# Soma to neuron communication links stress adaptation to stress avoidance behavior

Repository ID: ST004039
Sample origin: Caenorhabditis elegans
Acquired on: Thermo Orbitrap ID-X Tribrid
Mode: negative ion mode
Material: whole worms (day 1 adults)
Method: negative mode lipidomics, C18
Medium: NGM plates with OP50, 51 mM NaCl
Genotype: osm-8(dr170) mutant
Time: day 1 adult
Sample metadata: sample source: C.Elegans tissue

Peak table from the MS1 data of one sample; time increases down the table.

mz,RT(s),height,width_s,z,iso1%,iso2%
392.200,734,3.6e4,9,-,-,-
886.578,735,6.6e4,6,-,-,-
759.555,735,5.7e4,6,-,-,-
481.229,735,4.2e4,20,-,-,-
453.234,735,4.1e4,14,-,-,-
700.373,737,1.0e5,9,1,58,-
796.510,738,1.8e5,8,1,48,-
705.316,738,6.0e4,6,-,-,-
513.270,738,5.2e4,52,-,-,-
369.228,738,5.1e4,137,-,-,-
1486.084,740,1.0e5,8,-,-,-
892.606,740,6.8e4,15,-,-,-
258.143,740,5.6e4,168,-,-,-
353.306,740,5.4e4,29,-,-,-
543.317,740,5.0e4,23,-,-,-
477.307,740,4.6e4,18,-,-,-
339.217,740,4.0e4,9,-,-,-
372.174,740,3.8e4,81,-,-,-
758.533,741,1.7e5,12,1,45,-
411.202,741,5.6e4,260,-,-,-
455.374,741,5.0e4,23,-,-,-
325.311,741,4.9e4,32,-,-,-
471.296,741,4.9e4,40,-,-,-
409.332,741,4.6e4,40,-,-,-
647.328,741,4.4e4,33,-,-,-
348.174,741,3.7e4,15,-,-,-
816.575,743,1.2e5,12,1,35,-
730.538,743,7.4e4,6,-,-,-
806.546,743,5.8e4,15,1,72,-
485.312,743,4.5e4,59,-,-,-
460.263,743,4.1e4,17,-,-,-
469.317,743,3.8e4,17,-,-,-
603.338,743,3.6e4,9,-,-,-
362.190,743,3.6e4,14,-,-,-
297.207,744,7.5e4,44,-,-,-
261.170,744,6.0e4,9,-,-,-
415.160,744,5.7e4,266,-,-,-
281.176,744,4.5e4,90,-,-,-
471.332,744,4.3e4,27,-,-,-
589.359,744,4.2e4,12,-,-,-
